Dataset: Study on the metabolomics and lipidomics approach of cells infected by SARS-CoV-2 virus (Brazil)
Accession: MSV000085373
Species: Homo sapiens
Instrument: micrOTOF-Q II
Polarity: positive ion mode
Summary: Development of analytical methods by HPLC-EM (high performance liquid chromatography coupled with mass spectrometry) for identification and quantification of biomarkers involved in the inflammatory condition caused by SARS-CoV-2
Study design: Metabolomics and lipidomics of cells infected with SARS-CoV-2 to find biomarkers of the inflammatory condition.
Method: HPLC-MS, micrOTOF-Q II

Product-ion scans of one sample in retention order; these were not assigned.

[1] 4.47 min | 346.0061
mz,intensity
74.947,103
84.961,75
97.067,226
99.082,105
100.084,62
111.089,560
112.095,993
113.097,168
113.968,108
117.957,80
123.977,80
127.978,54
134.008,121
148.984,103
154.012,65
160.032,114
168.993,84
172.048,90
176.002,88
240.003,88
258.025,172
259.037,168
261.001,82
300.024,103
300.783,60
302.019,999
303.017,553
346.008,213

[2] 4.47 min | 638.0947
mz,intensity
114.050,61
115.097,34
132.057,125
132.969,16
146.055,35
150.152,15
288.937,27
291.719,12
292.726,17
292.873,12
293.096,999
294.104,77
294.358,18
294.971,15
298.716,29
309.868,10
345.011,57
346.036,18
347.013,149
347.995,35
351.260,12
383.950,39
522.009,25
539.034,21
543.148,23
550.091,27

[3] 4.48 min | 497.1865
mz,intensity
95.075,46
102.045,146
108.095,152
113.914,26
114.048,49
115.060,121
116.067,126
132.058,382
133.062,158
134.038,106
160.066,201
290.892,77
292.090,83
292.283,63
292.985,75
293.095,999
293.251,55
294.083,109
294.156,100
295.097,121
295.242,32
296.343,37
300.157,123
343.024,86
343.340,40
397.924,103
429.955,23
463.650,46

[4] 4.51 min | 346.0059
mz,intensity
95.047,117
97.073,414
97.962,104
98.078,45
99.098,73
111.089,66
111.967,54
112.101,714
113.060,16
116.979,68
117.958,63
127.976,60
130.966,71
140.094,73
258.020,126
262.014,75
284.018,96
299.998,63
302.015,999
302.834,23
303.019,206
303.948,34
306.119,19
311.698,68
318.781,18
329.041,57
338.014,58
346.009,279

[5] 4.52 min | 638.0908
mz,intensity
98.047,15
114.060,41
132.060,134
134.035,35
160.065,54
229.776,17
279.976,12
291.841,19
291.937,12
292.887,11
293.095,999
293.784,25
293.857,22
294.097,121
295.102,55
298.721,12
334.999,13
347.044,37
448.907,14
453.911,19
516.897,36
521.982,23

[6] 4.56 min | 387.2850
mz,intensity
97.061,297
121.048,215
147.148,128
271.194,405
287.887,108
332.116,51
337.004,164
339.890,82
387.287,999

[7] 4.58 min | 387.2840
mz,intensity
97.059,187
105.059,123
109.075,56
271.198,111
272.216,76
290.205,40
306.057,147
326.007,72
351.255,96
355.062,111
370.013,32
370.889,48
387.279,999

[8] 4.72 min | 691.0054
mz,intensity
112.093,290
113.102,261
177.800,142
302.017,170
303.028,261
330.799,318
347.020,204
347.996,193
348.936,182
355.024,238
360.014,290
365.967,153
412.981,272
575.011,159
580.026,142
585.010,176
587.865,199
591.042,125
592.585,267
603.006,630
604.045,102
628.045,182
644.999,176
647.011,999
647.998,119
649.020,233
675.836,227
689.082,148

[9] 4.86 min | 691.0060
mz,intensity
113.100,350
150.949,299
285.970,211
293.078,277
300.865,219
302.028,241
303.089,350
346.000,940
347.020,999
348.005,197
366.969,255
383.061,197
429.015,219
430.764,474
451.900,226
454.951,241
573.018,190
573.194,299
574.037,270
585.007,620
586.005,233
589.016,306
601.035,539
603.042,766
607.064,219
612.058,241
647.003,955
689.065,211

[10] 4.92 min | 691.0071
mz,intensity
97.063,233
103.920,146
113.097,201
223.240,164
229.124,219
261.024,146
262.126,146
285.130,178
289.019,219
293.105,265
293.883,182
301.913,242
301.999,169
307.978,178
324.968,150
344.006,187
347.002,817
385.145,210
515.931,155
519.980,182
586.001,169
603.031,611
604.037,410
630.020,164
647.023,999
647.276,173
648.040,392
649.003,132

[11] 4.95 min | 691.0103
mz,intensity
97.071,206
103.978,200
160.055,224
284.050,176
288.975,291
302.030,170
311.276,254
345.031,448
346.003,297
347.018,212
362.005,212
377.000,321
446.097,224
473.059,212
483.064,200
498.101,212
584.578,357
593.457,279
600.940,176
603.016,497
603.243,188
604.043,490
604.277,224
646.017,260
647.016,999
647.183,188
648.026,763
691.011,339

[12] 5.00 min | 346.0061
mz,intensity
97.066,132
99.083,136
99.946,83
102.085,103
111.095,213
112.093,695
112.990,85
113.101,292
113.971,66
114.981,77
125.994,62
133.995,93
138.984,64
147.010,95
189.028,81
231.027,99
248.274,70
256.004,77
258.031,449
299.058,64
300.031,85
302.018,999
303.025,350
304.021,62
326.078,62
329.093,77
342.001,112
346.010,182
